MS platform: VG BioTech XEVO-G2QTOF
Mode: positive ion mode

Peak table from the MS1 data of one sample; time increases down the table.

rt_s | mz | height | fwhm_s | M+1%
407 | 525.221 | 2.2e2 | 3 | -
407 | 291.608 | 2.2e2 | 2 | -
407 | 186.955 | 1.3e2 | 4 | -
407 | 171.142 | 1.3e2 | 3 | -
408 | 431.215 | 4.2e2 | 3 | -
408 | 485.249 | 4.2e2 | 4 | -
408 | 599.318 | 3.1e2 | 4 | -
408 | 169.981 | 1.6e2 | 16 | -
408 | 284.174 | 3.6e2 | 4 | -
408 | 405.283 | 3.2e2 | 3 | -
408 | 270.196 | 2.2e2 | 2 | -
408 | 153.125 | 1.9e2 | 9 | -
408 | 502.267 | 1.9e2 | 2 | -
408 | 155.083 | 1.6e2 | 3 | -
408 | 530.317 | 2.0e2 | 3 | -
408 | 441.294 | 1.7e2 | 2 | -
408 | 163.039 | 1.3e2 | 5 | -
408 | 293.216 | 1.3e2 | 3 | -
409 | 284.166 | 2.0e2 | 6 | -
409 | 489.308 | 1.7e2 | 4 | -
409 | 535.356 | 1.2e2 | 3 | -
409 | 442.304 | 1.2e2 | 3 | -
409 | 268.178 | 3.9e2 | 7 | -
409 | 534.340 | 3.6e2 | 2 | -
409 | 502.286 | 2.9e2 | 3 | -
409 | 295.204 | 2.1e2 | 3 | -
410 | 506.306 | 3.0e2 | 8 | -
410 | 211.168 | 1.8e2 | 11 | -
410 | 158.002 | 1.2e2 | 10 | -
410 | 435.262 | 3.0e2 | 8 | -
410 | 419.255 | 2.7e2 | 4 | -
410 | 228.198 | 2.2e2 | 9 | -
410 | 130.967 | 1.8e2 | 14 | -
410 | 155.105 | 1.8e2 | 6 | -
410 | 156.991 | 1.2e2 | 12 | -
411 | 527.240 | 4.2e2 | 8 | 25
411 | 992.583 | 4.0e2 | 8 | -
411 | 293.197 | 2.4e2 | 6 | -
411 | 472.284 | 1.9e2 | 7 | -
411 | 957.521 | 3.1e2 | 11 | 35
414 | 530.307 | 5.0e2 | 9 | -
414 | 977.575 | 4.4e2 | 10 | -
414 | 247.148 | 4.3e2 | 8 | -
414 | 425.308 | 3.6e2 | 8 | -
414 | 518.311 | 3.2e2 | 8 | -
414 | 1015.498 | 2.3e2 | 6 | -
414 | 303.122 | 2.1e2 | 6 | -
414 | 633.333 | 1.5e2 | 11 | -
414 | 634.344 | 1.4e2 | 9 | -
414 | 151.074 | 1.4e2 | 10 | -
416 | 281.153 | 4.6e2 | 6 | -
416 | 282.606 | 4.4e2 | 10 | -
416 | 996.522 | 4.3e2 | 6 | -
416 | 991.558 | 3.8e2 | 7 | -
416 | 263.143 | 3.0e2 | 10 | -
416 | 634.318 | 2.5e2 | 10 | -
416 | 274.619 | 2.3e2 | 10 | -
416 | 990.546 | 2.2e2 | 9 | -
416 | 292.612 | 1.7e2 | 10 | -
416 | 1018.620 | 1.6e2 | 10 | -
417 | 283.629 | 4.8e2 | 8 | -
417 | 530.313 | 2.2e2 | 13 | -
417 | 186.957 | 1.2e2 | 11 | -
418 | 305.120 | 2.3e2 | 12 | 47
418 | 423.291 | 2.1e2 | 7 | -
418 | 689.365 | 1.3e2 | 5 | -
421 | 533.324 | 2.8e2 | 5 | -
421 | 958.568 | 2.7e2 | 6 | -
421 | 979.531 | 1.6e2 | 5 | -
422 | 268.178 | 3.4e2 | 6 | -
422 | 417.240 | 3.3e2 | 6 | -
422 | 451.240 | 3.2e2 | 2 | -
422 | 128.948 | 1.3e2 | 14 | -
422 | 525.231 | 4.8e2 | 2 | -
422 | 510.227 | 1.5e2 | 2 | -
423 | 112.519 | 2.0e2 | 16 | -
423 | 128.952 | 2.0e2 | 3 | -
423 | 167.143 | 1.7e2 | 5 | -
423 | 473.292 | 1.3e2 | 3 | -
423 | 489.304 | 3.5e2 | 3 | -
423 | 186.983 | 1.5e2 | 2 | -
423 | 530.320 | 1.5e2 | 2 | -
423 | 111.521 | 2.7e2 | 5 | -
423 | 293.216 | 2.0e2 | 2 | -
423 | 455.272 | 1.7e2 | 3 | -
423 | 149.929 | 1.5e2 | 2 | -
423 | 437.268 | 1.3e2 | 3 | -
423 | 130.964 | 1.2e2 | 2 | -
424 | 973.516 | 1.7e2 | 1 | -
424 | 90.504 | 2.9e2 | 1 | -
424 | 183.138 | 1.5e2 | 5 | -
424 | 184.984 | 3.6e2 | 3 | -
424 | 149.132 | 1.3e2 | 4 | -
425 | 365.134 | 1.3e2 | 4 | -
425 | 156.990 | 1.2e2 | 3 | -
425 | 505.298 | 2.8e2 | 1 | -
425 | 153.125 | 1.9e2 | 1 | -
425 | 130.964 | 1.9e2 | 1 | -
425 | 283.603 | 1.5e2 | 3 | -
425 | 283.169 | 4.7e2 | 2 | 32
425 | 301.183 | 3.5e2 | 3 | -
425 | 471.288 | 1.5e2 | 2 | -
425 | 171.996 | 1.5e2 | 2 | -
426 | 470.253 | 2.3e2 | 2 | -
426 | 91.505 | 1.5e2 | 1 | -
426 | 224.160 | 1.3e2 | 1 | -
426 | 184.987 | 2.7e2 | 1 | -
426 | 973.525 | 1.6e2 | 4 | -
426 | 504.301 | 4.1e2 | 3 | -
426 | 110.018 | 2.0e2 | 3 | -
426 | 502.280 | 1.5e2 | 5 | -
426 | 281.076 | 1.2e2 | 1 | -
426 | 185.153 | 2.0e2 | 6 | -
426 | 158.003 | 1.4e2 | 7 | -
426 | 112.517 | 1.3e2 | 3 | -
427 | 169.978 | 2.0e2 | 1 | -
427 | 90.502 | 2.0e2 | 2 | -
427 | 486.293 | 1.4e2 | 2 | -
427 | 147.930 | 1.4e2 | 5 | -
427 | 472.286 | 1.2e2 | 2 | -
427 | 113.060 | 1.6e2 | 4 | -
427 | 102.032 | 1.5e2 | 4 | -
427 | 90.504 | 2.8e2 | 2 | -
427 | 486.277 | 2.6e2 | 2 | -
427 | 567.236 | 1.3e2 | 1 | -
427 | 311.197 | 1.2e2 | 2 | -
427 | 470.263 | 1.9e2 | 11 | -
427 | 130.050 | 1.6e2 | 2 | -
428 | 186.958 | 2.4e2 | 1 | -
428 | 113.018 | 1.8e2 | 1 | -
428 | 163.038 | 1.7e2 | 5 | -
428 | 488.316 | 1.4e2 | 1 | -
428 | 486.257 | 1.2e2 | 5 | -
428 | 487.269 | 4.5e2 | 4 | -
428 | 286.192 | 2.0e2 | 2 | -
428 | 311.205 | 1.7e2 | 5 | -
428 | 293.212 | 1.4e2 | 3 | -
428 | 224.167 | 1.3e2 | 4 | -
428 | 110.020 | 2.9e2 | 8 | -
428 | 90.507 | 2.1e2 | 5 | -
428 | 255.160 | 1.4e2 | 4 | -
428 | 523.210 | 1.3e2 | 4 | -
429 | 485.252 | 4.3e2 | 4 | -
429 | 139.990 | 1.8e2 | 5 | -
430 | 532.327 | 3.7e2 | 4 | -
430 | 186.954 | 1.8e2 | 3 | -
430 | 139.987 | 1.3e2 | 4 | -
430 | 284.608 | 2.5e2 | 5 | -
430 | 976.555 | 2.1e2 | 1 | -
430 | 284.180 | 1.5e2 | 3 | -
431 | 977.575 | 3.6e2 | 2 | -
431 | 488.296 | 2.7e2 | 4 | -
431 | 437.275 | 2.1e2 | 5 | -
431 | 509.233 | 2.1e2 | 3 | -
431 | 975.567 | 1.3e2 | 3 | -
431 | 419.256 | 3.0e2 | 5 | -
431 | 184.989 | 2.4e2 | 6 | -
431 | 169.981 | 2.3e2 | 2 | -
431 | 975.539 | 2.2e2 | 2 | -
431 | 141.981 | 1.6e2 | 2 | -
431 | 112.519 | 1.2e2 | 2 | -
432 | 419.266 | 1.9e2 | 6 | -
432 | 130.966 | 2.4e2 | 8 | -
432 | 436.254 | 2.3e2 | 7 | -
432 | 508.226 | 2.3e2 | 9 | -
432 | 295.206 | 3.1e2 | 5 | -
432 | 265.158 | 2.4e2 | 6 | -
432 | 974.577 | 2.2e2 | 3 | 37
432 | 167.145 | 1.3e2 | 4 | -
433 | 512.296 | 2.4e2 | 6 | -
433 | 955.576 | 2.4e2 | 5 | -
433 | 254.090 | 2.0e2 | 6 | -
433 | 158.955 | 1.7e2 | 3 | -
433 | 188.958 | 1.7e2 | 12 | -
433 | 163.041 | 1.4e2 | 8 | -
434 | 255.084 | 2.4e2 | 4 | -
434 | 959.483 | 1.7e2 | 4 | 91
435 | 515.315 | 4.6e2 | 6 | -
435 | 281.154 | 2.8e2 | 8 | -
435 | 977.485 | 2.8e2 | 4 | -
435 | 254.085 | 2.6e2 | 7 | -
435 | 263.143 | 2.0e2 | 6 | -
435 | 972.559 | 1.2e2 | 4 | -
435 | 111.517 | 1.2e2 | 4 | -
436 | 976.488 | 2.5e2 | 5 | -
436 | 169.975 | 2.0e2 | 5 | -
436 | 139.987 | 1.9e2 | 4 | -
438 | 184.983 | 4.4e2 | 4 | -
438 | 112.518 | 1.6e2 | 4 | -
438 | 113.016 | 1.5e2 | 9 | -
438 | 223.989 | 1.3e2 | 8 | -
438 | 197.156 | 1.3e2 | 4 | -
438 | 91.504 | 1.2e2 | 6 | -
438 | 186.956 | 1.7e2 | 12 | -
439 | 125.096 | 1.4e2 | 2 | -
439 | 265.162 | 1.6e2 | 4 | -
439 | 156.990 | 1.2e2 | 1 | -
439 | 253.215 | 1.6e2 | 3 | -
439 | 228.269 | 1.5e2 | 2 | -
439 | 488.296 | 1.2e2 | 6 | -
440 | 130.049 | 1.5e2 | 8 | -
440 | 128.109 | 1.6e2 | 4 | -
440 | 163.038 | 1.6e2 | 1 | -
440 | 89.506 | 1.3e2 | 5 | -
440 | 500.310 | 1.2e2 | 4 | -
440 | 433.230 | 4.1e2 | 2 | -
440 | 91.503 | 2.5e2 | 1 | -
440 | 171.139 | 2.0e2 | 2 | -
440 | 186.978 | 1.3e2 | 18 | -
441 | 508.212 | 2.3e2 | 2 | -
441 | 158.961 | 4.9e2 | 11 | -
441 | 469.257 | 3.6e2 | 7 | -
441 | 195.992 | 1.2e2 | 8 | -
441 | 139.988 | 2.0e2 | 2 | -
442 | 265.156 | 3.5e2 | 5 | -
442 | 184.986 | 2.5e2 | 6 | -
442 | 537.186 | 1.5e2 | 3 | -
442 | 437.270 | 1.5e2 | 4 | -
442 | 169.976 | 1.4e2 | 2 | -
442 | 511.263 | 1.4e2 | 5 | -
442 | 128.106 | 1.2e2 | 11 | -
443 | 417.243 | 4.7e2 | 6 | -
443 | 224.161 | 1.7e2 | 9 | -
443 | 285.187 | 1.7e2 | 5 | -
443 | 264.101 | 3.3e2 | 6 | -
443 | 305.127 | 2.6e2 | 5 | -
443 | 1120.115 | 1.7e2 | 6 | -
443 | 153.129 | 1.6e2 | 5 | -
443 | 186.986 | 1.4e2 | 8 | -
443 | 508.242 | 1.3e2 | 5 | -
444 | 285.611 | 4.4e2 | 3 | -
444 | 143.069 | 2.3e2 | 5 | -
444 | 517.247 | 2.2e2 | 7 | -
444 | 163.045 | 1.4e2 | 7 | -
445 | 223.989 | 1.6e2 | 10 | -
445 | 188.957 | 1.4e2 | 10 | -
447 | 958.569 | 1.3e2 | 5 | -
448 | 261.052 | 5.0e2 | 4 | -
448 | 488.304 | 4.1e2 | 5 | -
448 | 471.282 | 4.1e2 | 1 | -
448 | 112.519 | 2.6e2 | 6 | -
448 | 172.052 | 1.7e2 | 2 | -
448 | 516.333 | 2.1e2 | 4 | -
448 | 176.091 | 1.3e2 | 9 | -
449 | 245.080 | 2.7e2 | 6 | -
449 | 184.985 | 3.1e2 | 4 | -
449 | 128.950 | 1.7e2 | 7 | -
449 | 455.280 | 1.6e2 | 6 | -
450 | 130.967 | 1.7e2 | 5 | -
450 | 169.978 | 1.5e2 | 11 | -
450 | 182.986 | 1.2e2 | 8 | -
451 | 469.268 | 1.6e2 | 1 | -
451 | 102.034 | 1.6e2 | 2 | -
451 | 139.989 | 1.4e2 | 5 | -
451 | 199.168 | 1.2e2 | 11 | -
451 | 153.129 | 1.9e2 | 3 | -
451 | 163.037 | 1.7e2 | 8 | -
452 | 224.166 | 2.0e2 | 1 | -
452 | 454.280 | 1.5e2 | 2 | -
452 | 149.932 | 1.3e2 | 4 | -
452 | 471.282 | 4.4e2 | 1 | -
452 | 488.303 | 2.6e2 | 4 | 50
452 | 147.931 | 1.7e2 | 2 | -
452 | 112.517 | 1.4e2 | 3 | -
452 | 471.268 | 3.4e2 | 3 | -
452 | 295.230 | 2.0e2 | 3 | -
452 | 316.293 | 1.8e2 | 2 | -
452 | 188.961 | 1.6e2 | 4 | -
452 | 436.250 | 2.0e2 | 4 | -
452 | 488.310 | 1.9e2 | 5 | -
452 | 433.239 | 1.5e2 | 2 | -
453 | 531.320 | 1.6e2 | 5 | -
453 | 223.986 | 1.2e2 | 4 | -
453 | 316.286 | 3.9e2 | 3 | -
453 | 283.170 | 2.0e2 | 2 | -
453 | 225.188 | 1.7e2 | 6 | -
453 | 149.026 | 1.4e2 | 4 | -
453 | 316.281 | 4.2e2 | 5 | -
453 | 509.229 | 2.8e2 | 4 | -
453 | 325.179 | 1.9e2 | 1 | -
453 | 223.992 | 1.6e2 | 4 | -
453 | 128.953 | 1.2e2 | 4 | -
453 | 268.178 | 1.2e2 | 3 | -
454 | 553.239 | 2.8e2 | 2 | -
454 | 515.285 | 1.7e2 | 4 | -
454 | 307.618 | 1.7e2 | 2 | -
454 | 533.311 | 1.7e2 | 4 | -
454 | 469.264 | 1.4e2 | 5 | -
454 | 433.234 | 1.2e2 | 4 | -
454 | 516.339 | 1.6e2 | 4 | -
454 | 436.258 | 1.6e2 | 4 | -
454 | 454.265 | 1.4e2 | 1 | -
454 | 472.275 | 1.2e2 | 4 | -
454 | 327.131 | 4.0e2 | 4 | 34
454 | 267.176 | 3.1e2 | 6 | -
455 | 560.337 | 1.6e2 | 4 | -
456 | 295.224 | 1.5e2 | 4 | -
456 | 224.168 | 1.4e2 | 6 | -
456 | 91.505 | 1.2e2 | 4 | -
456 | 496.266 | 4.8e2 | 2 | -
456 | 479.258 | 4.0e2 | 6 | -
456 | 139.987 | 2.4e2 | 5 | -
456 | 190.954 | 1.8e2 | 6 | -
456 | 130.050 | 1.4e2 | 11 | -
456 | 185.155 | 1.2e2 | 4 | -
457 | 225.176 | 1.2e2 | 3 | -
458 | 295.205 | 1.7e2 | 3 | -
458 | 90.502 | 1.3e2 | 2 | -
458 | 553.240 | 2.8e2 | 4 | -
458 | 251.203 | 1.5e2 | 6 | -
458 | 91.503 | 1.4e2 | 2 | -
459 | 186.959 | 1.3e2 | 4 | -
459 | 295.222 | 1.2e2 | 1 | -
459 | 489.312 | 2.2e2 | 1 | -
459 | 186.977 | 1.4e2 | 3 | -
459 | 509.226 | 4.5e2 | 1 | -
459 | 516.330 | 3.3e2 | 3 | 45
459 | 171.149 | 1.5e2 | 8 | -
459 | 1003.823 | 1.9e2 | 2 | -
459 | 102.035 | 1.2e2 | 1 | -
460 | 417.236 | 2.9e2 | 2 | -
460 | 131.534 | 1.3e2 | 6 | -
460 | 509.233 | 5.1e2 | 3 | -
460 | 199.171 | 1.9e2 | 1 | -
460 | 112.519 | 1.9e2 | 5 | -
460 | 111.523 | 3.1e2 | 3 | -
460 | 153.125 | 1.3e2 | 4 | -
460 | 295.230 | 1.4e2 | 4 | -
460 | 498.287 | 1.4e2 | 3 | -
460 | 454.267 | 1.3e2 | 3 | -
460 | 433.240 | 1.2e2 | 1 | -
461 | 185.152 | 1.3e2 | 5 | -
461 | 224.161 | 1.3e2 | 4 | -
461 | 417.244 | 1.2e2 | 1 | -
461 | 1004.072 | 1.8e2 | 3 | -
461 | 514.315 | 1.5e2 | 2 | -
461 | 1003.325 | 2.4e2 | 2 | -
461 | 130.964 | 1.5e2 | 5 | -
461 | 128.952 | 1.3e2 | 2 | -
461 | 265.155 | 1.3e2 | 2 | -
461 | 158.962 | 4.1e2 | 10 | -
461 | 90.506 | 3.3e2 | 3 | -
461 | 1003.583 | 2.6e2 | 3 | -
461 | 169.976 | 1.6e2 | 4 | -
461 | 160.094 | 1.4e2 | 2 | -
462 | 190.956 | 1.8e2 | 1 | -
462 | 509.216 | 1.6e2 | 1 | -
462 | 90.504 | 3.6e2 | 3 | -
462 | 469.262 | 3.2e2 | 3 | -
462 | 148.059 | 1.2e2 | 1 | -
462 | 130.045 | 1.8e2 | 4 | -
462 | 128.106 | 1.5e2 | 1 | -
462 | 153.128 | 1.5e2 | 2 | -
462 | 281.250 | 2.6e2 | 1 | -
462 | 139.983 | 1.6e2 | 4 | -
462 | 147.931 | 1.3e2 | 3 | -
462 | 181.162 | 1.2e2 | 2 | -
463 | 169.975 | 1.9e2 | 2 | -
463 | 165.983 | 1.3e2 | 3 | -
463 | 269.211 | 2.1e2 | 2 | -
463 | 169.084 | 2.0e2 | 5 | -
463 | 453.257 | 1.8e2 | 4 | -
463 | 173.170 | 1.4e2 | 2 | -
463 | 112.517 | 1.2e2 | 1 | -
463 | 471.280 | 1.9e2 | 4 | -
463 | 186.955 | 2.7e2 | 2 | -
463 | 509.230 | 2.1e2 | 2 | -
464 | 251.204 | 1.5e2 | 4 | -
464 | 154.991 | 1.2e2 | 1 | -
464 | 110.022 | 3.0e2 | 1 | -
464 | 516.327 | 2.2e2 | 3 | -
464 | 311.199 | 1.7e2 | 4 | -
464 | 111.520 | 2.4e2 | 1 | -
464 | 112.520 | 2.2e2 | 4 | -
464 | 102.033 | 1.6e2 | 8 | -
464 | 195.994 | 1.4e2 | 3 | -
464 | 1003.328 | 1.9e2 | 1 | -
464 | 160.098 | 1.4e2 | 3 | -
464 | 295.223 | 1.4e2 | 1 | -
465 | 184.986 | 4.1e2 | 18 | -
465 | 269.212 | 2.4e2 | 2 | -
465 | 267.171 | 2.4e2 | 5 | -
465 | 89.506 | 1.2e2 | 3 | -
466 | 267.176 | 2.6e2 | 6 | -
466 | 169.978 | 2.0e2 | 3 | -
466 | 130.967 | 1.9e2 | 6 | -
466 | 149.930 | 1.4e2 | 14 | -
466 | 141.980 | 1.2e2 | 3 | -
466 | 158.002 | 1.2e2 | 3 | -
467 | 470.270 | 2.9e2 | 2 | -
467 | 532.326 | 2.7e2 | 3 | -
467 | 224.163 | 2.3e2 | 2 | -
467 | 525.222 | 2.1e2 | 6 | -
467 | 435.248 | 2.0e2 | 4 | -
467 | 163.035 | 1.6e2 | 3 | -
467 | 140.992 | 1.4e2 | 1 | -
467 | 415.231 | 2.5e2 | 2 | -
467 | 91.505 | 1.7e2 | 2 | -
467 | 161.130 | 1.4e2 | 3 | -
467 | 434.247 | 2.4e2 | 5 | -
